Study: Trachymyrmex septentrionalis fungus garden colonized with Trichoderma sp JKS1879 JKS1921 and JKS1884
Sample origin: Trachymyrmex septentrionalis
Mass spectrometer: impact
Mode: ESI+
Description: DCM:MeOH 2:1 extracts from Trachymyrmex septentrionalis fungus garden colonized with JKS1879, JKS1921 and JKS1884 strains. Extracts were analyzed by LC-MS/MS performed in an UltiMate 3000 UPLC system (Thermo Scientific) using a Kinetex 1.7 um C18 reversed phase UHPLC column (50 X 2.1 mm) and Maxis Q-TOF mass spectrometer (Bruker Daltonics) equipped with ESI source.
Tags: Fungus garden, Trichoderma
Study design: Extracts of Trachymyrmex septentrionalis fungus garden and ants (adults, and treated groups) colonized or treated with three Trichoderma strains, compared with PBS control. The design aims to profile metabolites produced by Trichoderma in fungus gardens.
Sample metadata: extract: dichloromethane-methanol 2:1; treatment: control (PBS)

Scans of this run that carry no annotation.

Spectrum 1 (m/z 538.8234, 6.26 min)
251.174, 7%
269.188, 9%
289.157, 7%
312.675, 6%
327.734, 6%
347.187, 8%
352.191, 11%
381.216, 7%
457.268, 8%
520.828, 10%
521.311, 10%
529.824, 18%
530.317, 14%
530.814, 19%
531.307, 6%
536.614, 80%
537.265, 7%
538.825, 100%

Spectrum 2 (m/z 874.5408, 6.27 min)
296.195, 19%
300.155, 41%
381.248, 29%
413.238, 58%
414.241, 18%
498.293, 25%
509.307, 14%
512.307, 100%
513.311, 26%
523.324, 19%
608.372, 30%
612.408, 51%
613.412, 18%
626.427, 14%
711.406, 13%
725.419, 35%
726.424, 12%
839.536, 25%

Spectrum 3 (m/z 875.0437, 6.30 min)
184.075, 73%
256.301, 31%
296.197, 35%
300.157, 39%
381.250, 51%
399.223, 32%
412.252, 27%
413.242, 65%
498.292, 100%
499.290, 27%
512.306, 91%
523.320, 40%
608.378, 50%
612.410, 65%
613.409, 35%
711.410, 38%
725.424, 54%
839.541, 35%

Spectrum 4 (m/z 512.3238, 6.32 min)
117.092, 2%
133.091, 16%
166.098, 3%
177.113, 11%
188.102, 4%
221.139, 8%
239.148, 3%
253.127, 2%
283.176, 3%
331.181, 3%
425.729, 3%
472.325, 3%
509.311, 3%
509.586, 2%
510.233, 2%
510.311, 3%
510.584, 3%
512.324, 100%

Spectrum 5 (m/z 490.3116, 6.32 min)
131.073, 1%
133.090, 9%
134.092, 2%
164.109, 2%
177.114, 9%
185.109, 2%
213.070, 2%
217.109, 2%
239.152, 3%
283.169, 2%
319.136, 10%
320.139, 2%
322.306, 1%
391.196, 2%
437.229, 2%
481.268, 3%
487.331, 2%
490.311, 100%

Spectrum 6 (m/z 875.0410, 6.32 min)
184.074, 97%
286.144, 20%
296.199, 29%
300.155, 30%
381.246, 32%
399.223, 28%
412.253, 24%
413.239, 24%
498.292, 100%
499.294, 23%
608.378, 28%
612.408, 46%
626.422, 25%
711.412, 30%
725.416, 41%
726.419, 24%
839.533, 21%
871.592, 26%

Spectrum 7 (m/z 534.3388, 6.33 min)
133.087, 5%
177.112, 12%
184.076, 38%
184.169, 5%
185.077, 5%
198.188, 9%
212.164, 14%
221.140, 5%
226.179, 8%
239.152, 4%
269.186, 15%
270.186, 4%
283.177, 6%
283.194, 5%
363.164, 6%
453.307, 5%
531.347, 5%
534.339, 100%

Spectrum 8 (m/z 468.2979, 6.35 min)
111.078, 1%
131.076, 1%
133.089, 10%
177.116, 8%
191.186, 1%
221.142, 6%
226.182, 3%
235.168, 2%
239.148, 5%
277.095, 2%
283.188, 3%
287.139, 2%
327.186, 1%
375.194, 1%
381.692, 1%
437.253, 1%
465.297, 4%
468.298, 100%

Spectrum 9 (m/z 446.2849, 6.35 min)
102.079, 2%
115.080, 3%
117.061, 2%
124.062, 1%
133.089, 9%
177.115, 6%
217.107, 1%
221.135, 5%
276.116, 1%
277.109, 2%
351.191, 1%
377.152, 1%
416.349, 1%
437.230, 1%
438.246, 2%
443.779, 2%
444.267, 1%
446.285, 100%

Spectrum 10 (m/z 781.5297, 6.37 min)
133.090, 1%
184.075, 18%
185.078, 1%
781.530, 100%

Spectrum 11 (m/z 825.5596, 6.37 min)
133.088, 1%
177.113, 1%
212.167, 1%
269.186, 2%
340.221, 7%
341.224, 2%
453.305, 5%
454.310, 1%
538.359, 3%
539.361, 1%
595.375, 1%
596.383, 1%
825.555, 100%

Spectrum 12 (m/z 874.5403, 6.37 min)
184.076, 26%
300.155, 42%
381.247, 29%
412.257, 23%
413.240, 56%
498.291, 100%
499.290, 36%
509.309, 18%
523.325, 22%
608.380, 22%
612.409, 56%
613.414, 22%
725.419, 49%
726.430, 25%
839.538, 34%
840.538, 19%
870.591, 38%
871.586, 32%

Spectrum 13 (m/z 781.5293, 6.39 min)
184.075, 34%
185.077, 1%
781.529, 100%

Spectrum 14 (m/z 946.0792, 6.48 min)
282.180, 12%
341.180, 19%
374.239, 6%
395.263, 7%
440.252, 7%
454.266, 20%
455.265, 5%
523.325, 7%
667.376, 23%
668.378, 7%
752.431, 26%
753.432, 9%
755.465, 6%
768.498, 100%
769.498, 45%
770.500, 14%
837.483, 31%
838.487, 15%

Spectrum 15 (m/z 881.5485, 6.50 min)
282.146, 12%
300.156, 39%
381.248, 28%
412.254, 18%
413.238, 69%
498.291, 29%
512.306, 100%
513.310, 31%
523.322, 16%
608.376, 29%
612.407, 48%
613.413, 15%
626.425, 15%
725.424, 14%
739.436, 42%
740.437, 18%
838.501, 13%
839.538, 17%

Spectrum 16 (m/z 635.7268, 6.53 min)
169.135, 14%
197.130, 26%
199.109, 56%
214.119, 11%
242.151, 11%
270.145, 100%
271.149, 16%
282.181, 69%
283.186, 12%
299.171, 29%
355.197, 89%
356.201, 19%
384.223, 15%
395.265, 15%
412.253, 8%
440.250, 36%
441.249, 11%
523.325, 9%

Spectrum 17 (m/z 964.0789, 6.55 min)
270.145, 6%
355.198, 24%
356.195, 5%
440.249, 48%
441.253, 14%
568.312, 9%
653.365, 28%
654.366, 13%
738.411, 38%
739.421, 12%
768.504, 19%
769.497, 7%
790.480, 100%
791.482, 48%
792.479, 7%
851.499, 15%
852.505, 6%
938.530, 5%

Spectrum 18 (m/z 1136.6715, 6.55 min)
270.149, 10%
299.173, 5%
355.197, 52%
356.198, 6%
440.251, 100%
441.257, 18%
568.307, 17%
653.357, 56%
654.362, 17%
738.416, 67%
739.420, 33%
740.427, 6%
851.497, 19%
852.493, 8%
938.546, 7%
1033.608, 7%
1034.613, 4%
1136.678, 8%

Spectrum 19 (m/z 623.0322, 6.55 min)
289.942, 6%
290.926, 5%
331.953, 12%
349.964, 4%
351.961, 7%
353.955, 4%
393.969, 21%
413.975, 16%
415.971, 15%
455.989, 17%
457.981, 6%
475.992, 25%
477.989, 36%
540.006, 100%
541.011, 11%
558.015, 31%
559.019, 4%
623.032, 92%

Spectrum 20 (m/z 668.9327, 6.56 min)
118.127, 10%
129.107, 11%
212.165, 39%
242.150, 10%
269.186, 89%
270.189, 14%
299.171, 30%
340.258, 36%
356.192, 18%
368.253, 100%
369.256, 20%
384.223, 16%
441.277, 10%
453.305, 57%
454.309, 13%
469.275, 18%
512.281, 13%
597.334, 15%

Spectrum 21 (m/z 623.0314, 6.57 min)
289.942, 5%
291.938, 4%
329.958, 5%
331.955, 11%
351.961, 7%
393.969, 22%
395.965, 4%
413.975, 15%
415.975, 13%
455.988, 20%
457.986, 5%
475.993, 21%
477.989, 34%
478.982, 5%
540.006, 100%
541.011, 13%
558.016, 33%
623.032, 97%

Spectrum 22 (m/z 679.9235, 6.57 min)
118.126, 11%
184.075, 24%
184.174, 10%
212.165, 45%
213.169, 9%
231.206, 14%
242.150, 8%
269.186, 94%
270.188, 24%
288.226, 7%
340.257, 38%
341.267, 14%
368.252, 100%
369.253, 19%
453.303, 58%
454.310, 19%
567.340, 7%
608.377, 19%

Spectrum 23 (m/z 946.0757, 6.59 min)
256.130, 7%
282.180, 17%
341.182, 30%
342.184, 9%
395.264, 11%
454.266, 30%
652.367, 7%
667.379, 36%
668.378, 11%
752.433, 38%
753.431, 16%
768.499, 75%
769.488, 100%
770.487, 35%
771.491, 9%
837.486, 45%
838.490, 21%
924.525, 7%

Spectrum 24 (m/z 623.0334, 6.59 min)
269.937, 4%
289.943, 7%
329.957, 4%
331.954, 12%
351.959, 9%
353.955, 5%
393.971, 20%
413.976, 14%
415.972, 11%
455.988, 19%
457.986, 5%
475.995, 19%
477.988, 41%
478.992, 6%
540.006, 100%
541.006, 11%
558.018, 31%
623.032, 100%

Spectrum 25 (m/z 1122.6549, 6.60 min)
256.133, 11%
341.183, 71%
342.185, 10%
440.251, 18%
454.265, 77%
455.265, 20%
582.325, 23%
667.377, 88%
668.380, 40%
669.385, 10%
752.428, 100%
753.436, 50%
754.435, 14%
837.482, 92%
838.486, 51%
839.489, 10%
924.520, 12%
1122.661, 13%

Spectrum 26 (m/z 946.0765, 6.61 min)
282.180, 14%
341.182, 12%
355.197, 17%
374.237, 10%
395.264, 12%
440.250, 26%
454.263, 12%
523.327, 8%
653.361, 17%
654.366, 8%
738.416, 22%
739.419, 11%
752.434, 11%
768.498, 100%
769.494, 64%
770.494, 21%
837.481, 12%
922.531, 8%

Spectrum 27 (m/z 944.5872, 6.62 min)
282.180, 12%
355.196, 13%
374.237, 7%
395.263, 7%
440.249, 22%
441.253, 6%
523.324, 7%
651.384, 5%
653.361, 18%
654.365, 5%
738.413, 25%
739.420, 9%
768.499, 100%
769.498, 51%
770.502, 13%
851.497, 8%
852.506, 5%
922.537, 8%

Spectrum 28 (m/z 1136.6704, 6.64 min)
270.145, 10%
355.198, 43%
356.201, 7%
440.250, 90%
441.253, 20%
568.310, 12%
569.312, 5%
653.362, 69%
654.367, 26%
738.416, 100%
739.419, 37%
740.420, 9%
851.501, 26%
852.506, 12%
938.535, 10%
1033.607, 8%
1034.612, 5%
1136.673, 12%

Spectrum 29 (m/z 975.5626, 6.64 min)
355.194, 10%
440.251, 21%
441.255, 7%
653.359, 17%
738.419, 19%
739.417, 11%
769.485, 13%
770.484, 6%
791.465, 52%
792.466, 27%
793.464, 6%
807.434, 6%
808.439, 6%
851.503, 6%
972.033, 8%
972.552, 10%
973.048, 6%
975.565, 100%

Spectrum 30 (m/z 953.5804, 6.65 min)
270.144, 6%
282.181, 10%
355.197, 25%
395.264, 10%
440.249, 42%
441.252, 10%
524.309, 8%
568.310, 5%
652.367, 6%
653.362, 28%
654.366, 11%
738.416, 39%
739.418, 14%
769.484, 100%
770.487, 41%
771.488, 11%
851.502, 11%
852.501, 6%

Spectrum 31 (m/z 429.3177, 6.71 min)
95.049, 4%
107.091, 8%
109.062, 4%
119.078, 4%
129.074, 4%
148.040, 4%
159.085, 5%
173.098, 4%
212.156, 4%
227.147, 4%
244.172, 4%
246.151, 27%
258.235, 6%
262.139, 5%
262.189, 4%
326.340, 4%
409.321, 4%
429.317, 100%

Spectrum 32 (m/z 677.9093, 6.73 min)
101.078, 4%
173.130, 5%
184.076, 100%
185.083, 6%
199.071, 4%
247.134, 5%
256.227, 50%
270.156, 8%
284.223, 27%
288.155, 8%
310.212, 5%
312.159, 16%
384.227, 5%
411.297, 4%
558.266, 5%
595.362, 6%
607.335, 4%
647.360, 8%

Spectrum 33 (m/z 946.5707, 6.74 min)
270.145, 7%
282.181, 11%
355.196, 20%
395.267, 8%
440.252, 28%
441.254, 9%
524.309, 9%
568.310, 6%
653.366, 22%
654.373, 6%
738.414, 23%
739.417, 13%
752.439, 6%
769.484, 100%
770.482, 39%
771.487, 8%
851.501, 9%
922.536, 8%

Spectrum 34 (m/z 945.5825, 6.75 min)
282.178, 20%
355.197, 23%
395.264, 9%
440.250, 51%
441.251, 8%
468.319, 6%
524.306, 11%
525.310, 7%
652.368, 8%
653.364, 29%
654.363, 11%
738.415, 35%
739.417, 13%
769.484, 100%
770.485, 46%
771.493, 16%
851.509, 8%
922.532, 10%

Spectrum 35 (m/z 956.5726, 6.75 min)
270.145, 17%
282.181, 36%
355.198, 38%
356.201, 20%
440.245, 73%
653.368, 26%
738.412, 20%
739.418, 25%
766.464, 19%
768.507, 31%
769.489, 45%
770.478, 30%
782.506, 16%
783.517, 18%
791.461, 100%
792.462, 39%
851.498, 20%
852.494, 19%

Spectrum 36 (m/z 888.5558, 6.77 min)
296.198, 18%
300.155, 28%
381.249, 24%
413.239, 49%
414.242, 12%
426.270, 17%
498.291, 14%
509.306, 13%
512.307, 100%
513.314, 22%
537.339, 13%
612.405, 47%
613.409, 18%
622.390, 21%
725.418, 12%
739.436, 37%
740.435, 12%
853.554, 20%

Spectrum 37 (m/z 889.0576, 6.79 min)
296.196, 17%
300.154, 45%
327.200, 14%
381.244, 16%
413.238, 88%
414.244, 19%
426.274, 16%
498.291, 18%
512.307, 100%
513.311, 46%
612.405, 72%
613.409, 23%
622.030, 25%
622.394, 26%
739.437, 49%
740.432, 23%
750.451, 19%
853.550, 19%

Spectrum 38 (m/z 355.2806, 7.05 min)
108.086, 2%
125.086, 1%
135.077, 1%
149.133, 1%
159.071, 1%
161.097, 1%
172.075, 4%
173.088, 1%
184.075, 13%
186.059, 1%
206.191, 6%
234.224, 1%
284.330, 1%
296.329, 3%
336.365, 1%
338.324, 1%
338.378, 7%
355.281, 100%

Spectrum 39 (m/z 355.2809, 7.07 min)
125.003, 3%
184.075, 16%
206.190, 11%
207.194, 5%
282.315, 5%
296.331, 17%
297.333, 3%
336.363, 2%
338.377, 100%
339.380, 19%
355.278, 21%

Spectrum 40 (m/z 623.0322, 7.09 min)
289.941, 5%
331.953, 12%
333.946, 5%
351.960, 9%
353.954, 5%
393.970, 19%
395.968, 4%
413.975, 14%
415.972, 12%
455.987, 18%
457.985, 6%
475.992, 19%
477.990, 37%
540.006, 100%
541.010, 11%
558.016, 31%
559.019, 4%
623.033, 96%

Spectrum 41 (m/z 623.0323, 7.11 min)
289.944, 8%
291.938, 6%
331.952, 15%
351.958, 12%
353.954, 7%
373.964, 6%
393.970, 22%
395.965, 6%
413.977, 18%
415.971, 17%
455.986, 24%
457.984, 6%
475.993, 24%
477.989, 45%
540.006, 100%
541.009, 12%
558.017, 33%
623.032, 89%

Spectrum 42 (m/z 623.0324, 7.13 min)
289.942, 7%
329.957, 6%
331.954, 14%
351.961, 10%
353.958, 6%
393.970, 30%
395.967, 5%
413.978, 15%
415.972, 17%
455.987, 24%
457.982, 6%
475.992, 24%
477.989, 40%
478.991, 5%
540.006, 100%
541.009, 13%
558.015, 38%
623.033, 90%

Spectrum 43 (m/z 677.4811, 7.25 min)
95.091, 1%
133.087, 1%
140.073, 1%
142.088, 1%
159.123, 1%
184.075, 29%
185.082, 2%
192.172, 1%
213.078, 1%
259.006, 1%
319.217, 1%
321.232, 1%
398.299, 1%
419.059, 1%
481.307, 1%
505.375, 1%
559.317, 1%
677.483, 100%

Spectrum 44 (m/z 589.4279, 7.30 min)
111.123, 1%
149.071, 1%
223.226, 1%
239.108, 1%
305.246, 1%
393.345, 1%
411.363, 9%
412.364, 2%
414.343, 1%
589.428, 100%

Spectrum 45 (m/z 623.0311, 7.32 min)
269.937, 7%
289.942, 8%
290.926, 8%
329.956, 6%
331.951, 14%
351.959, 8%
353.956, 7%
393.969, 30%
413.976, 21%
415.973, 17%
455.988, 20%
457.985, 9%
475.993, 27%
477.988, 44%
540.006, 100%
541.007, 16%
558.016, 33%
623.032, 98%

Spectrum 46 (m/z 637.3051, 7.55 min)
147.119, 7%
161.132, 3%
175.018, 2%
227.049, 3%
239.045, 6%
295.111, 4%
337.022, 45%
338.026, 5%
393.085, 72%
394.087, 8%
469.116, 10%
470.114, 3%
525.178, 47%
526.182, 14%
581.241, 100%
582.247, 33%
583.249, 6%
637.305, 20%

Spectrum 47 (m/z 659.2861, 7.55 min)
109.109, 4%
145.106, 5%
180.102, 5%
184.079, 6%
193.105, 4%
206.189, 5%
208.209, 17%
293.207, 4%
336.327, 5%
348.257, 5%
498.325, 7%
500.495, 5%
501.486, 6%
502.487, 11%
520.505, 12%
522.526, 8%
657.398, 6%
659.288, 100%

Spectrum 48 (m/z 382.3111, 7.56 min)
95.090, 2%
109.108, 2%
118.090, 17%
121.105, 5%
135.121, 3%
159.069, 3%
163.110, 1%
172.077, 10%
173.085, 2%
186.097, 1%
201.116, 2%
247.241, 2%
271.187, 2%
280.296, 1%
282.314, 2%
338.369, 2%
380.301, 1%
382.309, 100%

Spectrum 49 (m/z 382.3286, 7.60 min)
100.082, 53%
121.032, 51%
124.072, 44%
142.124, 74%
149.068, 48%
165.121, 48%
172.082, 57%
173.075, 63%
175.111, 46%
184.072, 63%
200.110, 62%
231.244, 45%
237.159, 43%
280.294, 45%
282.310, 88%
298.309, 51%
364.388, 100%
366.370, 59%

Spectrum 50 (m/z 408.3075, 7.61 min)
120.083, 8%
121.086, 7%
122.064, 4%
136.076, 13%
137.089, 5%
150.093, 13%
164.108, 12%
178.122, 25%
179.130, 5%
185.138, 4%
192.141, 11%
206.151, 20%
221.177, 5%
248.165, 6%
250.178, 100%
251.185, 20%
266.172, 21%
302.127, 5%

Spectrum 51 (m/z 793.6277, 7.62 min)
150.091, 4%
164.107, 9%
178.120, 11%
184.075, 19%
192.138, 9%
206.153, 14%
220.167, 7%
221.175, 69%
222.180, 9%
236.162, 3%
248.162, 6%
250.178, 100%
251.181, 17%
266.172, 23%
267.173, 4%
362.304, 10%
406.290, 4%
408.307, 5%

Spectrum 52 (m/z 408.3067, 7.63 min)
121.093, 10%
122.063, 7%
136.073, 13%
137.081, 7%
150.092, 18%
164.103, 8%
178.121, 33%
184.078, 8%
185.129, 12%
192.138, 21%
206.151, 26%
213.953, 7%
229.192, 7%
239.145, 6%
250.179, 100%
251.180, 29%
266.173, 27%
267.179, 14%

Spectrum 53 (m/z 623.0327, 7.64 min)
289.944, 5%
290.928, 5%
329.956, 5%
331.952, 11%
351.959, 10%
353.955, 6%
393.970, 25%
395.968, 5%
413.977, 14%
415.971, 15%
455.985, 23%
457.985, 5%
475.994, 23%
477.987, 40%
540.006, 100%
541.009, 12%
558.015, 33%
623.032, 97%

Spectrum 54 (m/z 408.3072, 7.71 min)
108.047, 10%
122.063, 17%
136.075, 12%
150.095, 17%
151.111, 10%
164.107, 20%
173.099, 17%
178.121, 20%
191.107, 32%
192.136, 12%
206.153, 19%
207.154, 12%
221.171, 9%
247.153, 10%
249.166, 11%
250.179, 100%
265.164, 9%
266.177, 12%

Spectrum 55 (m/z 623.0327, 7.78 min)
287.946, 6%
289.943, 6%
291.941, 6%
331.954, 13%
351.960, 9%
393.969, 21%
395.968, 6%
413.977, 15%
415.971, 13%
455.986, 24%
457.982, 8%
475.993, 18%
477.987, 40%
540.006, 95%
541.008, 11%
558.016, 36%
620.705, 9%
623.031, 100%

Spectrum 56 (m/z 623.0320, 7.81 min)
287.947, 6%
289.943, 7%
331.957, 12%
351.960, 13%
353.956, 6%
393.969, 23%
413.976, 18%
415.972, 16%
455.988, 20%
457.980, 5%
475.993, 24%
477.988, 41%
478.990, 5%
540.006, 100%
541.008, 14%
558.016, 37%
620.703, 10%
623.033, 96%

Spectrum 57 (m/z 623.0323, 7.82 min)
289.943, 6%
331.953, 12%
351.960, 8%
352.945, 4%
353.953, 8%
393.969, 20%
395.963, 4%
413.976, 13%
415.972, 17%
455.988, 18%
457.983, 5%
475.993, 22%
477.988, 37%
540.006, 98%
541.005, 11%
558.016, 33%
620.702, 7%
623.030, 100%

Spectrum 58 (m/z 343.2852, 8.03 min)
108.087, 3%
109.109, 3%
125.006, 7%
138.133, 2%
163.146, 2%
180.177, 3%
184.074, 100%
185.077, 6%
206.190, 6%
208.174, 3%
208.206, 42%
209.209, 5%
280.294, 2%
326.339, 3%
340.408, 3%
341.230, 2%
341.267, 10%
341.395, 14%

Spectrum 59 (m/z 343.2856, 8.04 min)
117.028, 2%
121.105, 4%
125.002, 4%
184.075, 100%
185.077, 11%
206.191, 11%
208.207, 38%
209.210, 4%
300.284, 3%
341.264, 11%
341.330, 3%
341.399, 4%

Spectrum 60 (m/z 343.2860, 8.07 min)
95.096, 4%
121.032, 3%
125.007, 6%
149.138, 3%
180.161, 3%
180.179, 5%
184.075, 100%
189.162, 4%
201.182, 3%
206.191, 14%
207.198, 4%
208.206, 59%
209.208, 11%
284.292, 23%
285.299, 4%
312.327, 17%
341.259, 16%
341.398, 14%
